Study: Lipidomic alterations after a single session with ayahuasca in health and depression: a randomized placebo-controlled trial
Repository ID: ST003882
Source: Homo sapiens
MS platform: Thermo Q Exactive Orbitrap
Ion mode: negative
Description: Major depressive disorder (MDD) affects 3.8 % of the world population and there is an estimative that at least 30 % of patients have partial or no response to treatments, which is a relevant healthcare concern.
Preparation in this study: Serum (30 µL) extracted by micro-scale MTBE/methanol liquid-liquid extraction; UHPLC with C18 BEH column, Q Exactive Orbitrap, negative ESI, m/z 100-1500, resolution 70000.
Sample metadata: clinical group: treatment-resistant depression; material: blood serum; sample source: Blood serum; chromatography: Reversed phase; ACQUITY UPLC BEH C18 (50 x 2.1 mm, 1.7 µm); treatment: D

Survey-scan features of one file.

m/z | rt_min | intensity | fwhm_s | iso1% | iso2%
224.0230 | 13.50 | 1.2e5 | 5 | - | -
618.9769 | 13.51 | 4.4e5 | 11 | - | -
362.0155 | 13.51 | 3.4e5 | 7 | - | -
423.1789 | 13.51 | 2.8e5 | 8 | - | -
763.0123 | 13.51 | 2.7e5 | 9 | - | -
236.9714 | 13.51 | 2.7e5 | 28 | - | -
365.1371 | 13.51 | 2.4e5 | 7 | - | -
317.1968 | 13.51 | 2.4e5 | 10 | - | -
377.9893 | 13.51 | 1.8e5 | 13 | - | -
501.2697 | 13.51 | 1.6e5 | 7 | - | -
373.1867 | 13.52 | 4.0e5 | 7 | - | -
221.9993 | 13.52 | 3.6e5 | 23 | - | -
687.5713 | 13.52 | 2.1e5 | 9 | - | -
478.2296 | 13.52 | 2.0e5 | 7 | - | -
185.0277 | 13.52 | 2.0e5 | 12 | - | -
601.9740 | 13.52 | 1.7e5 | 11 | - | -
347.1711 | 13.52 | 1.6e5 | 12 | - | -
449.0977 | 13.52 | 1.5e5 | 16 | - | -
464.2136 | 13.52 | 1.5e5 | 6 | - | -
467.3048 | 13.53 | 4.4e5 | 11 | - | -
470.2786 | 13.53 | 2.0e5 | 7 | - | -
200.9498 | 13.53 | 1.1e5 | 11 | - | -
415.2337 | 13.54 | 3.3e5 | 17 | - | -
371.2073 | 13.54 | 2.4e5 | 12 | - | -
419.2288 | 13.54 | 2.1e5 | 11 | - | -
429.2491 | 13.54 | 2.1e5 | 7 | - | -
433.2081 | 13.54 | 1.7e5 | 12 | - | -
389.2180 | 13.54 | 1.6e5 | 6 | - | -
405.2130 | 13.54 | 1.5e5 | 8 | - | -
473.2386 | 13.54 | 1.3e5 | 8 | - | -
387.2024 | 13.56 | 3.2e5 | 13 | - | -
188.0050 | 13.56 | 2.0e5 | 15 | - | -
243.1601 | 13.56 | 1.8e5 | 17 | - | -
433.2444 | 13.56 | 1.6e5 | 9 | - | -
331.1762 | 13.56 | 1.5e5 | 17 | - | -
228.2049 | 13.56 | 1.5e5 | 7 | - | -
316.9784 | 13.56 | 1.1e5 | 9 | - | -
189.9795 | 13.57 | 3.6e5 | 22 | - | -
473.2755 | 13.57 | 2.1e5 | 15 | - | -
275.1502 | 13.57 | 1.9e5 | 10 | - | -
363.2026 | 13.57 | 1.9e5 | 4 | - | -
255.1236 | 13.57 | 1.8e5 | 10 | - | -
389.1817 | 13.58 | 2.7e5 | 10 | - | -
201.0158 | 13.58 | 2.2e5 | 7 | - | -
489.2704 | 13.58 | 2.1e5 | 11 | - | -
427.2334 | 13.58 | 1.2e5 | 7 | - | -
475.2546 | 13.59 | 2.7e5 | 10 | - | -
162.0196 | 13.59 | 2.5e5 | 22 | - | -
403.2335 | 13.59 | 1.4e5 | 13 | - | -
116.9208 | 13.60 | 1.2e5 | 15 | - | -
216.9856 | 13.62 | 3.6e5 | 7 | - | -
141.0111 | 13.62 | 3.2e5 | 14 | - | -
136.8630 | 13.62 | 2.4e5 | 9 | - | -
217.0245 | 13.62 | 1.9e5 | 7 | - | -
140.9721 | 13.62 | 1.5e5 | 18 | - | -
675.9951 | 13.62 | 1.3e5 | 5 | - | -
381.3372 | 13.62 | 1.2e5 | 7 | - | -
371.1713 | 13.63 | 2.6e5 | 12 | - | -
125.8998 | 13.63 | 2.3e5 | 12 | - | -
450.1980 | 13.63 | 1.7e5 | 10 | - | -
393.1689 | 13.63 | 1.5e5 | 10 | - | -
245.9971 | 13.63 | 1.4e5 | 7 | - | -
345.1917 | 13.63 | 1.3e5 | 4 | - | -
401.1817 | 13.63 | 1.3e5 | 6 | - | -
139.0070 | 13.63 | 1.2e5 | 4 | - | -
283.1551 | 13.63 | 1.1e5 | 4 | - | -
178.9780 | 13.63 | 1.1e5 | 4 | - | -
246.9946 | 13.63 | 8.3e4 | 4 | - | -
229.1441 | 13.64 | 1.4e5 | 4 | - | -
238.9892 | 13.64 | 1.3e5 | 12 | - | -
167.0713 | 13.64 | 1.2e5 | 9 | - | -
367.0289 | 13.64 | 1.1e5 | 8 | - | -
141.0123 | 13.65 | 2.5e5 | 12 | - | -
606.9860 | 13.65 | 1.3e5 | 4 | - | -
149.0607 | 13.65 | 1.0e5 | 7 | - | -
217.0171 | 13.67 | 4.6e5 | 9 | - | -
264.9461 | 13.67 | 4.3e5 | 21 | - | -
140.9732 | 13.67 | 1.4e5 | 10 | - | -
127.0400 | 13.68 | 2.1e5 | 18 | - | -
141.0242 | 13.68 | 1.4e5 | 11 | - | -
305.1603 | 13.68 | 1.1e5 | 5 | - | -
197.0820 | 13.68 | 1.0e5 | 10 | - | -
303.1812 | 13.68 | 9.3e4 | 8 | - | -
287.1500 | 13.68 | 8.5e4 | 8 | - | -
217.0863 | 13.70 | 4.0e5 | 7 | - | -
141.0227 | 13.70 | 3.7e5 | 17 | - | -
125.9000 | 13.70 | 2.6e5 | 4 | - | -
215.1651 | 13.70 | 8.2e4 | 10 | - | -
171.0274 | 13.71 | 1.9e5 | 6 | - | -
141.0615 | 13.71 | 1.8e5 | 9 | - | -
415.1971 | 13.71 | 1.2e5 | 9 | - | -
224.0229 | 13.71 | 1.1e5 | 8 | - | -
172.1060 | 13.71 | 1.1e5 | 19 | - | -
247.0135 | 13.73 | 2.2e5 | 8 | - | -
217.0201 | 13.73 | 1.8e5 | 4 | - | -
174.0019 | 13.74 | 3.1e5 | 7 | - | -
216.9888 | 13.74 | 3.0e5 | 6 | - | -
385.1869 | 13.74 | 9.7e4 | 4 | - | -
187.0612 | 13.74 | 9.4e4 | 6 | - | -
271.1916 | 13.74 | 7.1e4 | 7 | - | -
